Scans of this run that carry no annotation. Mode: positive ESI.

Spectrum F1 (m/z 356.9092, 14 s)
90.976 = 10000; 220.934 = 6172; 288.921 = 2272

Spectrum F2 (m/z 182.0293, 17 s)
72.937 = 1169; 90.948 = 809; 113.964 = 9653; 116.966 = 1118; 130.982 = 1624; 131.974 = 4465; 141.959 = 1918; 144.997 = 1197; 156.997 = 643; 158.017 = 389; 159.013 = 10000; 159.969 = 2474; 160.013 = 1187; 161.010 = 389

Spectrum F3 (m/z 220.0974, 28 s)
84.960 = 701; 90.977 = 3418; 161.098 = 315; 174.985 = 3857; 175.963 = 345; 179.108 = 310; 192.102 = 2294; 194.120 = 530; 196.924 = 645; 196.943 = 3752; 198.002 = 834; 198.979 = 316; 220.097 = 10000

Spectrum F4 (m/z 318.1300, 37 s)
163.099 = 1709; 200.111 = 254; 228.104 = 436; 244.062 = 294; 267.885 = 370; 272.091 = 2793; 272.922 = 255; 273.099 = 1036; 274.111 = 364; 290.101 = 5093; 291.107 = 474; 302.136 = 302; 318.133 = 10000

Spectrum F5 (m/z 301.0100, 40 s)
185.085 = 1057; 186.090 = 3936; 204.035 = 1111; 221.059 = 10000; 222.062 = 1523; 223.056 = 2318

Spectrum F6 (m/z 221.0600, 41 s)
108.068 = 346; 185.082 = 1582; 186.090 = 4785; 187.094 = 492; 221.059 = 10000

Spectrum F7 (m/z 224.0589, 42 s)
108.069 = 1014; 113.964 = 965; 131.976 = 549; 141.959 = 941; 155.975 = 2326; 156.983 = 935; 159.969 = 1039; 162.009 = 475; 174.996 = 453; 177.956 = 1805; 184.970 = 2336; 185.082 = 3356; 186.090 = 10000; 187.093 = 2718; 200.972 = 1980; 201.945 = 476; 224.059 = 7549

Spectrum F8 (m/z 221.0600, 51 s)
58.066 = 540; 63.964 = 296; 81.071 = 408; 84.960 = 793; 90.977 = 5093; 111.969 = 582; 153.982 = 528; 174.987 = 2664; 176.981 = 4297; 185.084 = 725; 186.090 = 4468; 192.105 = 462; 194.993 = 798; 196.942 = 838; 198.003 = 928; 199.997 = 5913; 204.930 = 525; 221.058 = 10000

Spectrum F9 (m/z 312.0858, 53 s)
71.086 = 986; 86.080 = 960; 120.112 = 1117; 207.855 = 1054; 210.058 = 5922; 234.039 = 1053; 236.968 = 1279; 248.903 = 1362; 254.044 = 10000; 254.914 = 4902; 266.914 = 1748; 268.101 = 2329; 272.924 = 1360; 288.929 = 1989; 307.712 = 1313

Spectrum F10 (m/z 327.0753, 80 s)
134.049 = 1532; 149.073 = 1334; 247.118 = 10000; 248.125 = 1580; 263.904 = 6787; 264.908 = 587; 281.915 = 1898; 286.926 = 1614

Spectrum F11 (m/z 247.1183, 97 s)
84.960 = 537; 113.010 = 369; 124.080 = 403; 124.088 = 2871; 224.962 = 2350; 230.141 = 1812; 232.095 = 4465; 233.103 = 515; 247.118 = 10000

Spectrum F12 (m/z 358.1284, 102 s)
58.066 = 1866; 66.095 = 383; 68.915 = 412; 195.178 = 558; 210.094 = 681; 211.099 = 10000; 212.105 = 2350; 286.109 = 1088; 314.143 = 5254; 315.143 = 600; 335.852 = 576; 358.134 = 1030

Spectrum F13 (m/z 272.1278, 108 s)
84.960 = 1075; 142.921 = 164; 150.038 = 166; 198.092 = 3354; 199.096 = 324; 204.936 = 650; 220.909 = 189; 226.086 = 5093; 227.093 = 825; 232.928 = 1530; 244.100 = 1022; 248.903 = 249; 250.942 = 757; 272.127 = 10000

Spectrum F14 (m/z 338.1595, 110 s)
50.943 = 484; 70.935 = 582; 152.903 = 605; 164.107 = 7754; 165.111 = 928; 248.130 = 1099; 297.877 = 748; 314.880 = 709; 315.884 = 4719; 320.148 = 10000; 321.159 = 759; 338.159 = 4670

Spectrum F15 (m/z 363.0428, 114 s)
84.960 = 540; 180.047 = 660; 198.058 = 640; 208.039 = 2852; 226.049 = 1599; 317.043 = 518; 335.047 = 3093; 336.057 = 573; 353.059 = 10000; 354.062 = 1945; 363.043 = 5483

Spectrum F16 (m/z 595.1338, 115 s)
54.042 = 561; 94.986 = 500; 98.079 = 589; 106.053 = 1128; 114.957 = 571; 317.046 = 10000; 318.052 = 1059; 345.005 = 858; 413.373 = 598; 508.741 = 685

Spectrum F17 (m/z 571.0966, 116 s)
146.069 = 359; 293.013 = 1661; 301.072 = 10000; 302.075 = 1490; 303.074 = 328

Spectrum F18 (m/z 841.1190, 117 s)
293.013 = 3525; 294.015 = 420; 301.072 = 10000; 302.075 = 1354

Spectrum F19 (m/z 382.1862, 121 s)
91.864 = 422; 113.024 = 530; 114.068 = 456; 131.036 = 2830; 136.077 = 575; 145.051 = 1970; 159.065 = 10000; 164.109 = 3777; 167.946 = 415; 204.106 = 527; 272.095 = 2629; 280.697 = 459; 304.121 = 2196; 318.138 = 626; 322.164 = 3352; 350.159 = 4675; 351.168 = 1626; 382.186 = 6074

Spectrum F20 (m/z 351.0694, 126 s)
173.094 = 3340; 205.084 = 5718; 206.088 = 768; 287.111 = 217; 351.069 = 10000

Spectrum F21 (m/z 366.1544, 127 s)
192.102 = 10000; 193.109 = 1478; 303.889 = 307; 315.888 = 758; 343.887 = 1508

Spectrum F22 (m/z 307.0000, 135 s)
181.152 = 60; 244.740 = 59; 307.001 = 10000

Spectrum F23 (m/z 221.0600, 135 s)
108.068 = 357; 185.082 = 1613; 186.090 = 5049; 187.093 = 508; 221.059 = 10000

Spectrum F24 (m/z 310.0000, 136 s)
112.947 = 109; 195.793 = 120; 233.954 = 158; 238.089 = 272; 275.121 = 131; 282.078 = 233; 286.926 = 605; 310.001 = 10000

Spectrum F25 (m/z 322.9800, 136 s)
68.050 = 303; 72.985 = 1221; 92.050 = 1316; 93.057 = 2229; 94.066 = 352; 106.053 = 461; 108.044 = 4004; 130.018 = 1952; 152.050 = 341; 156.011 = 7690; 206.121 = 1700; 207.123 = 324; 285.020 = 6299; 286.026 = 394; 303.999 = 2374; 307.001 = 10000; 312.998 = 6133; 322.979 = 500

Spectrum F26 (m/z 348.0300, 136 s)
307.001 = 10000; 308.004 = 1426; 308.998 = 3594

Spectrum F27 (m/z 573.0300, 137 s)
92.050 = 462; 106.053 = 459; 108.044 = 2366; 132.015 = 382; 156.011 = 10000; 157.015 = 2076; 158.009 = 1516; 285.024 = 1578; 286.026 = 1082; 287.017 = 6704; 288.024 = 1348; 289.018 = 1373

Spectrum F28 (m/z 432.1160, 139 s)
118.085 = 456; 156.806 = 512; 254.144 = 2384; 278.022 = 501; 286.134 = 1140; 385.849 = 521; 425.496 = 560; 432.115 = 10000

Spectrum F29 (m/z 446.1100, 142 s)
58.939 = 374; 135.105 = 541; 211.875 = 457; 253.135 = 799; 254.143 = 1899; 269.130 = 899; 286.133 = 975; 302.818 = 591; 314.880 = 583; 446.105 = 10000

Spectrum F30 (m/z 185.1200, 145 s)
55.935 = 2294; 84.960 = 10000; 90.948 = 1187; 102.970 = 1957; 105.935 = 1837; 114.956 = 762; 117.980 = 1157; 120.981 = 1162; 123.945 = 2375; 128.951 = 1957; 135.945 = 988; 136.953 = 762; 143.997 = 2102; 146.961 = 1522; 162.007 = 2130; 163.002 = 922; 163.940 = 3477; 181.951 = 2424

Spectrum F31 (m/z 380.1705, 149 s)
191.097 = 1048; 206.117 = 10000; 207.121 = 1364; 320.154 = 681

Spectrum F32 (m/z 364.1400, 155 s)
52.031 = 353; 57.071 = 899; 60.037 = 487; 82.940 = 452; 189.117 = 2111; 216.102 = 10000; 217.111 = 2598; 218.120 = 712; 224.942 = 698

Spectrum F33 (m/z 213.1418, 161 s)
74.097 = 766; 83.022 = 1364; 84.960 = 1305; 88.076 = 5186; 88.953 = 573; 95.087 = 495; 101.983 = 613; 129.049 = 1683; 131.931 = 775; 143.998 = 667; 145.043 = 3398; 149.942 = 2415; 149.962 = 731; 155.976 = 549; 172.980 = 1787; 195.134 = 2666; 197.113 = 775; 213.142 = 10000

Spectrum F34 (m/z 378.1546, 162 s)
194.120 = 522; 201.118 = 452; 272.090 = 706; 290.106 = 535; 332.112 = 5698; 333.115 = 1094; 350.083 = 493; 350.123 = 10000; 351.126 = 2139; 378.157 = 382

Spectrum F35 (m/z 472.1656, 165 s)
89.964 = 506; 162.093 = 663; 225.106 = 473; 225.140 = 1252; 226.148 = 659; 231.002 = 473; 253.136 = 685; 254.143 = 720; 269.132 = 575; 286.135 = 668; 472.165 = 10000

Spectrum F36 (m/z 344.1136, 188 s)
194.941 = 1066; 212.951 = 834; 217.957 = 1094; 298.076 = 634; 316.048 = 429; 316.081 = 10000; 317.085 = 1930

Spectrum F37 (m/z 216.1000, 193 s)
86.061 = 525; 88.969 = 501; 128.951 = 2751; 146.961 = 1887; 151.941 = 798; 155.072 = 1261; 169.990 = 376; 173.082 = 349; 174.978 = 509; 176.972 = 10000; 188.109 = 1456; 194.944 = 3340; 194.982 = 4050; 198.114 = 315; 200.131 = 1213

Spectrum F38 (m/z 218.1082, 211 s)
56.965 = 174; 88.969 = 162; 90.948 = 222; 128.951 = 1174; 146.961 = 821; 153.938 = 145; 154.943 = 181; 172.953 = 731; 176.972 = 2974; 177.971 = 164; 194.944 = 704; 194.982 = 1235; 196.942 = 168; 200.131 = 388; 203.086 = 2605; 204.089 = 609; 218.109 = 10000

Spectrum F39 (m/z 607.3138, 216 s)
91.055 = 989; 105.070 = 1067; 117.070 = 481; 233.132 = 1675; 278.161 = 436; 278.189 = 10000; 279.193 = 2429

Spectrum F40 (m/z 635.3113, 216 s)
91.055 = 551; 105.071 = 877; 117.071 = 892; 233.132 = 1407; 278.162 = 462; 278.189 = 10000; 279.193 = 2571; 312.122 = 1714

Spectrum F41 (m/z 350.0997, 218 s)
100.091 = 89; 101.060 = 114; 141.093 = 84; 264.921 = 97; 334.109 = 432; 350.099 = 10000

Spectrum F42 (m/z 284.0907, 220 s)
69.070 = 714; 95.974 = 698; 102.971 = 873; 116.972 = 822; 135.118 = 792; 152.059 = 889; 153.056 = 876; 156.013 = 2607; 220.908 = 3066; 221.067 = 923; 244.923 = 959; 262.930 = 975; 281.800 = 807; 284.091 = 10000

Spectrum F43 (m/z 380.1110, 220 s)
50.976 = 435; 55.908 = 504; 154.903 = 556; 253.159 = 617; 284.096 = 1162; 312.122 = 7935; 313.129 = 941; 315.888 = 665; 334.104 = 10000; 335.112 = 2903; 335.871 = 2534; 369.185 = 581

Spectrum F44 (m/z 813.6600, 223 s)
86.096 = 1008; 125.001 = 395; 184.050 = 374; 184.073 = 10000; 185.076 = 1108

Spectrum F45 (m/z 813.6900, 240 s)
86.096 = 1021; 125.001 = 468; 184.073 = 10000; 185.077 = 1001

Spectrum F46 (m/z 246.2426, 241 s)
88.076 = 366; 106.087 = 348; 124.087 = 10000; 128.951 = 892; 146.963 = 674; 176.972 = 4746; 194.986 = 1610; 201.946 = 604; 204.969 = 933; 206.951 = 1556; 224.962 = 1779; 228.234 = 573; 230.142 = 1537; 246.242 = 8447

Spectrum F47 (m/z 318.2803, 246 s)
57.071 = 512; 71.086 = 208; 88.076 = 220; 114.072 = 1545; 256.263 = 987; 274.274 = 972; 281.265 = 174; 282.259 = 4927; 283.263 = 1117; 300.274 = 626; 318.280 = 10000

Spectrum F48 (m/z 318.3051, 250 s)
57.071 = 373; 80.948 = 346; 88.076 = 724; 102.092 = 318; 111.151 = 307; 255.880 = 351; 256.263 = 4253; 257.269 = 1140; 268.086 = 287; 282.264 = 1582; 318.304 = 10000

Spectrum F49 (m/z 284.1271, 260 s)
95.087 = 192; 117.071 = 206; 143.087 = 439; 220.910 = 693; 266.116 = 2308; 267.112 = 5820; 268.116 = 1101; 284.127 = 10000

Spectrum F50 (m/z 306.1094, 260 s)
202.899 = 1110; 220.906 = 5054; 238.919 = 956; 243.925 = 1165; 255.883 = 347; 283.878 = 297; 306.109 = 10000

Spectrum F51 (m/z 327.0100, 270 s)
98.984 = 10000; 174.992 = 1873; 263.905 = 2188; 286.923 = 343

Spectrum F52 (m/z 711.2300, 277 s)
316.085 = 1492; 334.095 = 545; 370.059 = 566; 398.091 = 10000; 399.094 = 2261; 416.101 = 2849; 417.104 = 614

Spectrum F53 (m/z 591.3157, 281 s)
91.054 = 834; 105.071 = 580; 117.071 = 596; 233.132 = 1427; 278.161 = 527; 278.189 = 10000; 279.193 = 2803

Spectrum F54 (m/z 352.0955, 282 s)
127.917 = 670; 184.074 = 1042; 193.827 = 745; 230.144 = 3831; 268.100 = 2766; 274.812 = 662; 302.044 = 681; 305.085 = 1295; 312.921 = 829; 314.090 = 746; 319.100 = 1525; 328.105 = 2568; 330.960 = 687; 333.111 = 10000; 336.124 = 1166; 342.117 = 4614

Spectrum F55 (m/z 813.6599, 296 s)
86.096 = 1072; 125.000 = 465; 184.073 = 10000; 185.077 = 1005

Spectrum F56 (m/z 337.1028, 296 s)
57.071 = 1640; 90.100 = 1776; 273.055 = 1772; 308.094 = 10000

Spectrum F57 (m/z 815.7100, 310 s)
86.096 = 1228; 125.000 = 455; 184.073 = 10000; 185.077 = 1316; 186.081 = 360

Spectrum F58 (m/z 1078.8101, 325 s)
57.071 = 513; 81.070 = 425; 86.096 = 4194; 95.086 = 719; 109.102 = 489; 146.982 = 10000; 575.513 = 518; 597.486 = 1287; 598.497 = 512; 599.510 = 420; 721.491 = 605; 780.547 = 798; 782.589 = 574

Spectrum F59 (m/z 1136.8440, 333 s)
57.071 = 486; 67.055 = 524; 71.086 = 394; 81.071 = 692; 86.096 = 4636; 95.086 = 477; 146.982 = 10000; 184.076 = 1685; 625.514 = 1348; 626.532 = 662; 749.524 = 593; 808.591 = 720; 809.603 = 524

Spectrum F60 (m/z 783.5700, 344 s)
86.096 = 1454; 125.000 = 400; 146.982 = 1248; 184.073 = 10000; 185.077 = 340

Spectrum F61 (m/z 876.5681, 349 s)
57.071 = 327; 81.070 = 327; 86.096 = 3843; 125.001 = 455; 146.982 = 4529; 184.073 = 10000

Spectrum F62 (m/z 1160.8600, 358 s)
67.055 = 402; 75.885 = 398; 85.102 = 457; 86.096 = 5869; 146.982 = 10000; 181.136 = 441; 184.073 = 7480; 386.066 = 511; 548.519 = 506; 577.689 = 594; 916.000 = 552; 983.956 = 485

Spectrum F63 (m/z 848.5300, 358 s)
71.086 = 746; 81.071 = 557; 83.086 = 396; 85.101 = 447; 86.096 = 5815; 91.057 = 1599; 95.086 = 927; 97.102 = 489; 146.982 = 10000; 184.073 = 6484; 285.009 = 973; 299.066 = 597; 355.076 = 1327; 359.034 = 806; 597.484 = 1378; 598.498 = 520; 721.489 = 523; 780.566 = 788

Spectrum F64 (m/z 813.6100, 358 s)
86.096 = 1163; 125.000 = 473; 184.073 = 10000; 185.077 = 1172; 186.078 = 345

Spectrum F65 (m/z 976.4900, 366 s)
64.945 = 548; 86.097 = 3931; 95.086 = 834; 104.073 = 516; 146.982 = 10000; 184.076 = 2441; 838.688 = 789; 894.379 = 752

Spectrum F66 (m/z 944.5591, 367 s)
71.074 = 314; 71.086 = 391; 81.071 = 851; 86.096 = 3887; 95.086 = 1078; 146.982 = 10000; 184.075 = 322; 625.527 = 1267; 626.526 = 353; 808.590 = 322

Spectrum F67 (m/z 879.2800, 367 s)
86.096 = 774; 104.108 = 468; 146.982 = 1203; 184.073 = 1854; 223.067 = 398; 237.079 = 10000; 238.079 = 2352; 239.080 = 1068; 305.984 = 406; 311.102 = 300

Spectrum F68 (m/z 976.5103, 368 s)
57.071 = 630; 67.055 = 566; 86.096 = 5161; 146.886 = 705; 146.982 = 10000; 164.824 = 579; 179.198 = 622; 184.076 = 2451; 189.894 = 579; 249.082 = 576; 289.261 = 577; 636.459 = 734

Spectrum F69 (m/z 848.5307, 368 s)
57.071 = 581; 67.055 = 617; 81.071 = 561; 86.096 = 5645; 95.086 = 604; 146.982 = 10000; 184.073 = 5635; 237.082 = 601; 597.486 = 829; 599.505 = 379; 721.488 = 453; 780.566 = 579

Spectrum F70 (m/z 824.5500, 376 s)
86.096 = 2537; 125.001 = 439; 146.982 = 1410; 162.958 = 685; 184.073 = 10000; 185.079 = 638

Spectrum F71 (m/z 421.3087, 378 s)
73.029 = 280; 80.948 = 237; 101.039 = 244; 104.019 = 263; 146.034 = 237; 191.991 = 257; 285.807 = 311; 365.254 = 1611; 366.257 = 376; 421.310 = 10000

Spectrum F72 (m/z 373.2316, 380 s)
62.043 = 427; 90.977 = 9722; 103.030 = 450; 233.186 = 483; 327.226 = 10000; 328.237 = 2115; 350.162 = 591

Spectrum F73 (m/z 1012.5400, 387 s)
56.031 = 446; 57.895 = 416; 81.070 = 545; 86.097 = 3293; 91.058 = 2373; 93.085 = 466; 146.982 = 10000; 167.058 = 816; 225.045 = 648; 237.082 = 2612; 299.065 = 2566; 317.927 = 613; 355.075 = 1132; 359.033 = 1035; 429.097 = 633; 544.212 = 536; 593.018 = 545; 925.064 = 631

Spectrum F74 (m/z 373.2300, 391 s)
90.977 = 10000; 102.977 = 483; 115.860 = 410; 153.082 = 415; 327.226 = 7251; 328.235 = 673

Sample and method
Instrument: Q Exactive
Study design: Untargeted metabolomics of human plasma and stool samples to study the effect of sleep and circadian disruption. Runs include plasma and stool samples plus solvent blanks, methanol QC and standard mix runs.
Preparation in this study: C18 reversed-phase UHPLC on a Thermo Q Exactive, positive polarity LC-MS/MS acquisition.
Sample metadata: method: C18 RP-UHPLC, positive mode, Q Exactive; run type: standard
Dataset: ONR HumanStudy
Repository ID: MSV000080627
